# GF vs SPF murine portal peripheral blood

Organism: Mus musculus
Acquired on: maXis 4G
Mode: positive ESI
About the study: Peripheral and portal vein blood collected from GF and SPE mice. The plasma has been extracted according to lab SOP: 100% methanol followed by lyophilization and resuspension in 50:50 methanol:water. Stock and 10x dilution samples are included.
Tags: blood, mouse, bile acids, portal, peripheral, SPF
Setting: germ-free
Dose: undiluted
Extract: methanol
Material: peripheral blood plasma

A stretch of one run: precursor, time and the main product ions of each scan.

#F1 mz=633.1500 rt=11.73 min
{(223.066, 197) (225.040, 155) (286.012, 155) (299.082, 238) (301.057, 255) (355.070, 160) (357.068, 478) (371.096, 181) (372.111, 263) (373.099, 840) (374.105, 165) (431.083, 173) (447.128, 198) (633.150, 10000)}

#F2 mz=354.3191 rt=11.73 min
{(75.027, 1122) (77.006, 1075) (95.015, 1196) (101.044, 1082) (113.079, 786) (117.074, 1613) (147.080, 632) (295.281, 511) (313.290, 2164) (314.293, 645) (331.301, 10000) (332.301, 1606) (349.318, 632) (354.322, 4443)}

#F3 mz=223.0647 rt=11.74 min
{(96.945, 1199) (101.943, 1438) (137.963, 2842) (141.930, 1301) (155.976, 4041) (156.986, 3699) (159.945, 4761) (182.960, 2705) (191.001, 3357) (191.984, 1781) (192.919, 1267) (200.973, 10000) (207.036, 3665) (223.064, 7534)}

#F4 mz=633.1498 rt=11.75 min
{(184.072, 353) (224.070, 300) (281.053, 303) (357.072, 368) (359.070, 288) (371.096, 338) (372.099, 417) (373.102, 596) (374.094, 482) (445.120, 288) (631.318, 470) (631.434, 368) (631.488, 307) (633.151, 10000)}

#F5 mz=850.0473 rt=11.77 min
{(141.094, 363) (184.074, 1244) (185.075, 396) (212.919, 525) (227.926, 412) (455.824, 420) (501.002, 380) (675.956, 363) (693.991, 565) (807.999, 10000) (809.002, 1833) (810.016, 638) (848.485, 428) (850.041, 622)}

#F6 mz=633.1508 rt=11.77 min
{(81.027, 842) (83.085, 827) (175.097, 782) (180.959, 677) (337.168, 602) (356.067, 872) (371.101, 1534) (373.098, 1098) (547.971, 662) (553.105, 616) (570.709, 616) (631.330, 692) (631.533, 602) (633.145, 10000)}

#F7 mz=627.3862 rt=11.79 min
{(171.014, 1230) (207.984, 767) (213.109, 781) (223.064, 1129) (281.054, 1115) (297.089, 883) (298.947, 724) (299.063, 2517) (359.028, 811) (371.097, 1216) (624.034, 839) (625.317, 738) (625.378, 1737) (627.387, 10000)}

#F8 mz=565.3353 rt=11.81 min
{(93.071, 975) (184.070, 1160) (250.124, 928) (251.099, 998) (253.089, 928) (323.155, 952) (357.929, 975) (434.933, 952) (496.355, 1207) (506.768, 975) (563.297, 1068) (563.344, 1671) (563.445, 1392) (565.331, 10000)}

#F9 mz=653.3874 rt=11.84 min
{(89.058, 621) (101.061, 579) (145.111, 720) (156.096, 565) (184.073, 1823) (217.018, 791) (237.108, 678) (291.169, 706) (401.266, 1060) (411.206, 621) (475.336, 621) (604.986, 565) (651.401, 5776) (653.391, 10000)}

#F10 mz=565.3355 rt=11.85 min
{(123.043, 1614) (150.969, 687) (157.003, 779) (184.071, 816) (235.095, 835) (282.282, 798) (310.313, 1447) (327.309, 705) (379.229, 668) (392.968, 760) (435.433, 687) (455.216, 779) (563.512, 760) (565.339, 10000)}

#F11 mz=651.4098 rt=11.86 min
{(115.964, 571) (123.046, 584) (125.098, 610) (224.063, 792) (225.037, 558) (300.903, 545) (467.031, 584) (467.688, 558) (499.790, 728) (595.347, 818) (648.435, 2208) (649.319, 623) (649.387, 1753) (651.409, 10000)}

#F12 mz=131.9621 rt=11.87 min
{(86.095, 903) (87.100, 474) (88.005, 1652) (89.999, 760) (94.077, 628) (97.010, 3337) (97.103, 474) (103.956, 606) (106.016, 1520) (112.017, 507) (116.972, 683) (121.026, 529) (121.967, 10000) (131.963, 1355)}

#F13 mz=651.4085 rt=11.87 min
{(80.951, 216) (113.063, 252) (179.107, 231) (184.074, 322) (195.098, 216) (235.210, 231) (279.167, 242) (283.948, 221) (467.217, 252) (648.451, 337) (649.341, 287) (649.401, 2275) (649.649, 257) (651.408, 10000)}

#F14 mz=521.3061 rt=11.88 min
{(151.068, 843) (170.056, 1093) (207.136, 911) (209.080, 911) (221.151, 843) (271.148, 889) (285.132, 1048) (365.137, 865) (437.328, 843) (475.171, 1185) (497.016, 889) (503.130, 1093) (511.278, 843) (521.310, 10000)}

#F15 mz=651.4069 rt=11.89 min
{(98.068, 395) (118.980, 345) (144.017, 345) (171.109, 353) (184.071, 538) (227.128, 336) (330.168, 370) (482.223, 378) (519.261, 353) (623.246, 395) (629.052, 479) (648.433, 647) (649.392, 2488) (651.408, 10000)}

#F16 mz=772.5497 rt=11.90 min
{(111.083, 286) (124.999, 947) (127.116, 274) (184.073, 10000) (185.079, 566) (187.082, 286) (355.071, 256) (382.184, 304) (693.993, 995) (737.170, 268) (756.551, 1006) (757.561, 464) (768.524, 304) (772.549, 2311)}

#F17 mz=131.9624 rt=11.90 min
{(79.000, 801) (79.997, 479) (86.097, 396) (88.005, 2883) (89.002, 1218) (97.011, 1311) (103.955, 999) (105.907, 458) (106.011, 458) (110.017, 385) (120.023, 396) (121.966, 10000) (122.971, 396) (131.963, 1914)}

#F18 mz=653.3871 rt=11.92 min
{(107.972, 512) (112.054, 498) (123.042, 782) (195.110, 598) (261.112, 598) (308.901, 640) (315.139, 555) (376.165, 555) (580.664, 598) (595.350, 569) (650.244, 569) (650.397, 1209) (651.418, 1251) (653.387, 10000)}

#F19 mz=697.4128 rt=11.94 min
{(87.045, 534) (98.069, 562) (158.977, 740) (219.119, 685) (239.050, 644) (361.324, 548) (403.198, 548) (415.081, 534) (535.296, 521) (540.120, 534) (633.415, 603) (677.422, 562) (694.606, 1329) (697.417, 10000)}

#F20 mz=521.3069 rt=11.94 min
{(116.971, 742) (124.989, 776) (183.182, 860) (184.073, 1653) (188.975, 776) (191.073, 843) (219.023, 708) (245.996, 725) (312.116, 725) (360.329, 692) (421.300, 776) (436.317, 708) (439.124, 877) (521.309, 10000)}

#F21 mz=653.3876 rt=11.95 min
{(89.058, 710) (123.044, 1003) (135.082, 587) (139.039, 587) (184.886, 633) (251.083, 648) (253.156, 787) (265.053, 679) (539.770, 602) (618.381, 602) (634.644, 710) (635.663, 895) (651.399, 864) (653.384, 10000)}

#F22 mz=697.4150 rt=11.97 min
{(155.068, 566) (165.096, 482) (184.074, 1085) (203.992, 482) (271.117, 674) (315.174, 687) (331.172, 518) (361.167, 554) (659.760, 482) (682.704, 482) (693.629, 819) (694.645, 590) (695.618, 590) (697.416, 10000)}

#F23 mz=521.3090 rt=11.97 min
{(104.108, 757) (207.133, 615) (223.066, 773) (289.978, 568) (296.155, 631) (369.140, 662) (373.974, 599) (384.744, 742) (387.176, 647) (394.450, 678) (407.972, 757) (459.223, 742) (519.133, 694) (521.311, 10000)}

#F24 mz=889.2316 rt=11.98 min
{(86.097, 2856) (167.059, 5078) (221.087, 3254) (239.096, 8296) (240.094, 3333) (281.047, 3015) (299.067, 4443) (355.065, 7739) (359.031, 7065) (371.110, 3215) (373.080, 3572) (429.088, 10000) (430.093, 4961) (431.085, 4087)}

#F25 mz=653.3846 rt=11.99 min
{(103.074, 706) (113.059, 475) (123.114, 498) (131.089, 533) (265.101, 544) (399.220, 555) (437.920, 509) (576.943, 475) (590.938, 741) (633.648, 567) (650.427, 637) (651.398, 1122) (651.458, 521) (653.387, 10000)}

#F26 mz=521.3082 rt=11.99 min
{(140.040, 657) (153.053, 817) (161.047, 800) (217.017, 657) (254.240, 728) (305.820, 675) (358.213, 764) (459.975, 657) (465.259, 640) (495.847, 657) (505.300, 640) (506.351, 781) (519.303, 781) (521.310, 10000)}

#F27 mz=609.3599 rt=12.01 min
{(123.044, 667) (125.001, 468) (165.090, 597) (184.071, 702) (220.006, 479) (273.075, 620) (299.308, 491) (355.073, 632) (367.170, 491) (371.104, 585) (384.188, 690) (553.299, 562) (569.322, 491) (609.362, 10000)}

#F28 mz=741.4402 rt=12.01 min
{(163.144, 1553) (166.061, 828) (177.140, 828) (181.090, 828) (184.077, 1242) (197.086, 849) (229.093, 828) (250.161, 828) (299.058, 1056) (325.167, 891) (425.188, 849) (559.049, 1056) (698.934, 870) (741.444, 10000)}

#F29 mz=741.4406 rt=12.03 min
{(99.079, 665) (123.039, 1051) (140.086, 893) (167.057, 718) (234.155, 893) (236.150, 665) (247.056, 876) (281.908, 683) (359.032, 718) (403.209, 1016) (496.315, 753) (685.376, 718) (737.493, 771) (741.438, 10000)}

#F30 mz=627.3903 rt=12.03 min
{(107.087, 872) (213.110, 1032) (225.079, 941) (237.111, 1422) (248.992, 1996) (274.129, 963) (339.200, 963) (365.015, 1101) (437.293, 963) (459.198, 963) (572.331, 1193) (593.363, 1009) (624.039, 2041) (627.388, 10000)}
